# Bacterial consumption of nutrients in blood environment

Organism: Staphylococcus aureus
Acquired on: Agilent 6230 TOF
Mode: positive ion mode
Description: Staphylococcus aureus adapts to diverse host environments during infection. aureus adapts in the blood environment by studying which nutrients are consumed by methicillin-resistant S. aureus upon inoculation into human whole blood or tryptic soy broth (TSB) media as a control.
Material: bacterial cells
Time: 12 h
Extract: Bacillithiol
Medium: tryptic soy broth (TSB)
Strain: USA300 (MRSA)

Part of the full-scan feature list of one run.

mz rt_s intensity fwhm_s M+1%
206.090 301 1.9e4 5 -
316.232 301 6.3e3 51 -
206.194 301 5.6e3 17 -
421.242 302 1.4e4 234 -
356.291 302 9.2e3 73 -
310.199 302 6.8e3 6 -
377.216 302 6.7e3 20 -
472.272 302 6.6e3 13 -
80.049 303 4.1e4 137 -
537.400 303 2.8e4 64 -
149.020 303 2.4e4 69 -
596.274 303 2.4e4 14 -
288.296 303 2.3e4 18 20
371.125 303 2.3e4 86 26
228.142 303 1.8e4 45 -
284.205 303 1.3e4 110 -
597.285 303 7.9e3 12 -
726.466 303 6.7e3 108 -
322.197 304 9.2e3 21 -
108.077 304 8.0e3 14 -
399.248 304 7.2e3 17 -
389.143 304 6.8e3 61 -
451.213 304 5.7e3 34 -
430.169 305 1.1e4 52 -
133.129 305 1.1e4 20 -
326.154 305 9.9e3 10 -
358.251 305 9.6e3 13 -
309.140 305 9.4e3 12 -
436.212 305 7.8e3 11 -
458.384 305 7.8e3 65 -
408.317 305 6.9e3 11 -
264.197 305 5.8e3 26 -
413.159 305 5.6e3 48 -
280.196 305 5.6e3 26 -
559.523 306 4.0e4 63 -
257.175 306 1.6e4 139 -
158.967 306 1.1e4 74 -
325.233 306 8.7e3 20 -
450.186 306 6.1e3 6 -
257.119 307 1.1e4 7 -
437.244 307 9.7e3 58 -
419.164 307 7.8e3 5 -
364.189 307 6.9e3 37 -
542.258 307 6.0e3 14 -
184.208 307 5.9e3 8 -
72.081 307 5.8e3 59 -
260.173 307 5.5e3 11 -
104.107 308 1.8e4 77 -
225.149 308 9.8e3 8 -
588.557 308 6.3e3 56 -
359.134 308 6.1e3 53 -
125.060 309 2.8e4 78 -
210.113 309 1.7e4 12 -
325.096 309 1.6e4 7 -
198.124 309 1.6e4 111 -
242.256 309 1.0e4 11 -
178.131 309 9.5e3 73 -
211.112 309 9.3e3 7 -
132.004 310 3.8e4 65 -
263.185 310 1.3e4 19 -
144.168 310 9.6e3 11 -
178.128 310 8.6e3 9 -
191.144 310 7.7e3 8 -
293.183 310 6.0e3 28 -
371.252 310 5.7e3 21 -
173.033 311 3.3e4 66 -
88.110 311 1.6e4 63 -
207.066 311 1.6e4 70 -
228.273 311 9.5e3 9 -
408.324 311 6.6e3 13 -
264.118 312 8.5e3 26 -
192.176 313 1.4e4 18 -
401.213 313 8.1e3 40 -
403.210 313 7.4e3 71 -
436.219 313 7.2e3 7 -
307.027 313 6.5e3 4 -
381.255 314 1.7e4 9 -
1073.716 314 1.4e4 8 72
569.316 314 1.0e4 14 -
203.158 314 8.3e3 12 -
232.211 314 6.8e3 8 -
130.091 314 5.9e3 24 -
508.240 314 5.7e3 17 -
406.336 315 2.7e4 68 -
339.214 315 2.4e4 8 -
435.207 315 2.4e4 165 -
560.526 315 1.6e4 64 -
188.074 315 1.1e4 9 -
538.400 315 1.0e4 48 -
318.305 315 8.8e3 6 -
340.224 315 7.9e3 9 -
554.308 315 5.7e3 7 -
320.247 315 5.7e3 9 -
341.264 316 1.1e4 12 -
61.045 316 8.7e3 11 -
322.198 316 8.0e3 8 -
215.135 316 6.4e3 5 -
247.132 317 2.9e4 4 -
183.189 317 1.9e4 8 -
246.248 317 1.7e4 7 -
330.068 317 9.3e3 6 -
202.147 317 7.2e3 8 -
562.248 317 7.1e3 81 -
107.048 317 6.6e3 89 -
447.174 318 1.4e4 37 -
210.056 318 1.2e4 5 -
514.224 318 9.6e3 8 -
365.209 318 7.5e3 5 -
408.315 318 7.1e3 10 -
769.305 318 6.7e3 19 -
334.187 318 5.9e3 7 -
348.165 319 3.4e4 7 -
168.103 319 2.4e4 83 -
226.149 319 1.7e4 8 -
212.136 319 1.3e4 8 -
496.116 319 1.3e4 4 -
488.212 319 1.3e4 8 -
388.997 319 1.1e4 8 -
367.014 319 6.9e3 7 -
302.124 319 6.5e3 18 -
295.212 319 6.3e3 14 -
502.302 319 5.9e3 4 -
218.195 320 4.2e4 7 21
331.040 320 1.2e4 8 -
189.141 321 1.9e4 10 -
617.096 321 1.9e4 6 -
481.274 321 1.7e4 7 -
157.172 321 1.1e4 11 -
372.266 321 8.5e3 17 -
925.133 321 7.6e3 4 -
476.300 321 7.0e3 7 -
256.052 322 5.0e4 10 16
529.169 322 4.9e4 5 -
859.188 322 2.8e4 5 -
595.114 322 2.6e4 6 -
182.194 322 2.1e4 8 -
881.170 322 2.0e4 5 -
482.279 322 1.6e4 17 -
639.078 322 1.5e4 7 -
903.151 322 1.1e4 5 -
451.310 322 8.6e3 33 -
258.042 322 8.6e3 94 -
394.243 322 8.3e3 38 -
306.119 322 7.9e3 5 -
323.143 322 7.7e3 4 -
595.380 322 7.5e3 13 -
245.191 322 7.0e3 9 -
436.219 322 5.9e3 4 -
215.139 322 5.8e3 4 -
377.212 322 5.6e3 10 -
493.023 323 2.9e4 9 -
460.294 323 1.3e4 6 -
264.247 323 8.3e3 5 -
483.274 323 7.3e3 4 -
239.230 323 6.2e3 4 -
596.382 323 6.0e3 7 -
219.118 324 2.9e4 5 -
464.076 324 2.4e4 5 -
442.094 324 2.0e4 5 -
486.057 324 1.7e4 5 -
478.296 324 1.5e4 7 -
165.058 324 1.3e4 4 -
792.605 324 9.9e3 5 64
418.263 324 9.7e3 28 -
295.293 324 9.1e3 4 -
260.264 324 8.9e3 7 -
508.039 324 8.7e3 4 -
565.373 324 8.5e3 15 -
588.456 324 8.4e3 5 -
665.431 324 7.7e3 23 -
496.310 324 7.6e3 4 -
57.070 324 7.3e3 49 -
376.237 324 7.0e3 9 -
679.442 324 6.8e3 36 -
540.327 324 5.5e3 15 -
226.221 325 1.6e4 7 -
218.109 325 1.5e4 7 -
362.261 325 1.5e4 5 -
184.095 325 9.9e3 7 -
184.173 325 9.2e3 15 -
344.241 325 7.4e3 6 -
284.192 325 7.4e3 4 -
296.149 325 6.8e3 7 -
524.381 325 6.4e3 15 -
230.176 325 6.2e3 7 -
388.259 325 5.9e3 44 -
176.088 326 2.7e4 5 -
195.118 326 2.0e4 9 -
349.143 326 1.6e4 7 -
204.176 326 1.6e4 7 -
334.249 326 1.2e4 8 -
236.143 326 9.5e3 9 -
162.148 326 8.5e3 5 -
170.157 327 2.0e4 12 -
709.016 327 1.8e4 8 -
491.292 327 1.3e4 5 -
399.241 327 1.1e4 14 -
384.354 327 1.0e4 8 -
842.053 327 9.4e3 5 -
868.627 327 8.6e3 4 -
310.209 327 7.7e3 28 -
633.329 327 7.2e3 4 -
546.406 327 7.1e3 24 -
527.165 327 5.5e3 4 -
794.550 328 4.1e4 6 55
480.238 328 3.8e4 11 -
590.404 328 3.4e4 8 45
532.017 328 3.4e4 8 15
345.256 328 3.1e4 4 -
492.271 328 2.9e4 7 33
598.328 328 2.5e4 9 37
553.999 328 2.5e4 8 -
370.217 328 2.3e4 4 -
646.510 328 2.0e4 6 46
537.541 328 2.0e4 11 47
665.054 328 1.9e4 7 -
214.159 328 1.8e4 7 -
220.159 328 1.7e4 6 -
341.229 328 1.7e4 9 -
515.447 328 1.6e4 6 -
327.215 328 1.4e4 9 -
365.179 328 1.2e4 6 -
576.555 328 1.2e4 4 -
544.318 328 1.1e4 9 -
831.062 328 9.7e3 5 -
753.552 328 9.6e3 5 -
745.343 328 9.6e3 17 -
620.303 328 9.5e3 6 -
462.222 328 9.2e3 10 -
311.054 328 8.8e3 6 -
508.426 328 8.6e3 4 -
835.574 328 8.4e3 8 -
670.351 328 7.4e3 5 -
774.536 328 7.1e3 10 -
533.275 328 6.8e3 10 -
668.633 328 6.8e3 6 -
520.339 328 6.7e3 29 -
146.982 329 4.0e4 6 -
156.029 329 3.2e4 5 -
219.041 329 3.0e4 10 -
498.251 329 2.5e4 11 29
236.056 329 1.6e4 10 -
742.563 329 1.3e4 5 -
654.064 329 1.2e4 5 -
565.568 329 1.2e4 7 -
731.571 329 9.4e3 4 -
820.072 329 8.8e3 4 -
521.266 329 8.8e3 10 -
488.055 329 8.0e3 5 -
687.035 329 7.7e3 6 -
127.123 329 6.1e3 7 -
288.183 329 5.9e3 7 -
74.024 330 4.9e4 8 -
417.047 330 4.5e4 15 18
202.129 330 3.0e4 6 -
116.036 330 3.0e4 7 -
104.053 330 2.7e4 7 -
133.032 330 2.1e4 7 -
322.192 330 1.2e4 30 -
131.962 330 1.2e4 5 -
870.574 330 9.6e3 7 -
372.155 330 9.4e3 5 -
204.093 330 8.6e3 6 -
363.218 330 8.4e3 6 -
402.219 330 8.1e3 7 -
355.229 330 7.5e3 5 -
456.076 330 6.8e3 7 -
337.153 330 6.8e3 22 -
250.184 330 5.7e3 8 -
193.091 331 3.7e4 9 -
471.112 331 3.3e4 15 24
358.987 331 3.3e4 15 18
332.138 331 2.1e4 4 -
244.232 331 1.8e4 13 -
296.142 331 1.1e4 6 -
316.124 331 1.0e4 5 -
70.029 331 6.3e3 4 -
565.360 331 6.1e3 8 -
388.169 331 5.8e3 4 -
243.140 332 4.6e4 8 -
374.259 332 7.2e3 4 -
87.055 332 6.0e3 14 -
61.050 332 5.9e3 8 -
347.051 333 3.2e4 5 -
369.033 333 2.3e4 5 -
524.051 333 2.0e4 4 -
546.032 333 1.6e4 4 -
166.097 333 1.6e4 7 -
69.069 333 1.4e4 8 -
195.122 333 1.2e4 11 -
422.237 333 9.6e3 27 -
532.397 333 7.4e3 23 -
328.208 333 6.5e3 6 -
205.066 334 3.7e4 7 -
144.176 334 3.1e4 7 -
263.111 334 2.6e4 5 -
538.067 334 2.0e4 4 -
147.108 334 1.6e4 6 -
393.220 334 1.1e4 11 -
185.115 334 8.2e3 18 -
560.526 334 7.3e3 6 -
149.020 334 7.2e3 5 -
482.279 334 7.1e3 20 -
69.044 334 6.3e3 23 -
655.036 334 5.9e3 6 -
418.263 334 5.7e3 33 -
332.230 335 1.8e4 7 -
424.166 335 1.0e4 12 -
228.143 335 9.9e3 8 -
400.299 335 9.8e3 14 -
143.108 335 6.5e3 6 -
424.350 335 6.3e3 4 -
231.121 336 2.8e4 8 -
270.168 336 2.0e4 6 -
236.216 336 1.4e4 5 -
379.191 336 1.2e4 5 -
172.121 336 9.3e3 21 -
714.098 336 8.2e3 31 -
380.344 336 7.0e3 37 -
237.133 336 6.0e3 4 -
161.112 337 4.2e4 5 -
261.144 337 3.2e4 6 -
241.126 337 3.1e4 14 -
252.118 337 2.3e4 4 -
427.298 337 2.0e4 6 -
217.156 337 1.4e4 11 -
884.586 337 1.4e4 17 -
255.142 337 1.2e4 14 -
504.291 337 1.1e4 8 -
497.219 337 1.1e4 13 -
475.238 337 9.7e3 4 -
200.141 337 8.3e3 9 -
246.211 337 7.7e3 4 -
125.104 337 7.6e3 6 -
185.167 337 6.8e3 5 -
381.225 337 6.2e3 10 -
388.242 338 2.0e4 7 -
250.073 338 1.6e4 14 -
230.214 338 1.3e4 7 -
214.123 338 1.2e4 6 -
227.117 338 7.9e3 9 -
330.138 339 4.7e4 8 18
530.101 339 2.0e4 8 -
210.226 339 1.9e4 7 -
56.050 339 1.9e4 14 -
186.020 339 1.8e4 8 -
112.050 339 1.8e4 7 -
625.608 339 1.6e4 9 48
228.096 339 1.6e4 7 -
721.115 339 1.5e4 9 -
226.092 339 1.5e4 9 -
196.135 339 1.5e4 6 -
614.617 339 1.4e4 8 41
541.093 339 1.4e4 9 35
131.051 339 1.3e4 9 -
408.153 339 1.1e4 6 -
710.126 339 9.7e3 6 -
507.237 339 9.1e3 7 -
606.359 339 8.0e3 6 -
614.293 339 7.2e3 6 -
810.512 339 6.8e3 6 -
805.631 339 6.1e3 6 -
721.615 339 6.1e3 5 -
574.064 340 4.6e4 14 19
339.086 340 2.5e4 13 -
202.184 340 2.1e4 8 -
636.599 340 1.7e4 10 -
743.097 340 1.4e4 11 -
732.107 340 1.2e4 9 57
496.198 340 1.1e4 9 -
328.227 340 1.1e4 16 -
816.622 340 7.9e3 7 56
514.216 340 6.5e3 5 -
912.621 340 5.9e3 7 -
347.211 341 2.7e4 6 -
86.036 341 1.3e4 7 -
397.225 341 1.0e4 49 -
209.104 341 8.3e3 11 -
898.601 341 7.1e3 11 -
885.589 341 7.0e3 15 -
425.182 341 6.7e3 17 -
637.101 341 5.9e3 8 -
596.046 342 2.3e4 14 -
427.206 342 1.1e4 6 -
647.591 342 8.9e3 10 -
365.184 342 7.0e3 7 -
515.217 342 6.7e3 5 -
141.140 342 6.2e3 6 -
358.232 342 6.1e3 21 -
297.065 343 2.6e4 29 -
233.057 343 2.5e4 15 -
212.111 343 1.3e4 9 -
83.058 343 8.5e3 23 -
302.123 343 7.3e3 12 -
473.280 343 5.6e3 4 -
409.191 344 2.9e4 29 26
184.079 344 2.6e4 7 -
377.188 344 1.8e4 7 -
279.142 344 1.6e4 9 -
404.238 344 1.5e4 11 -
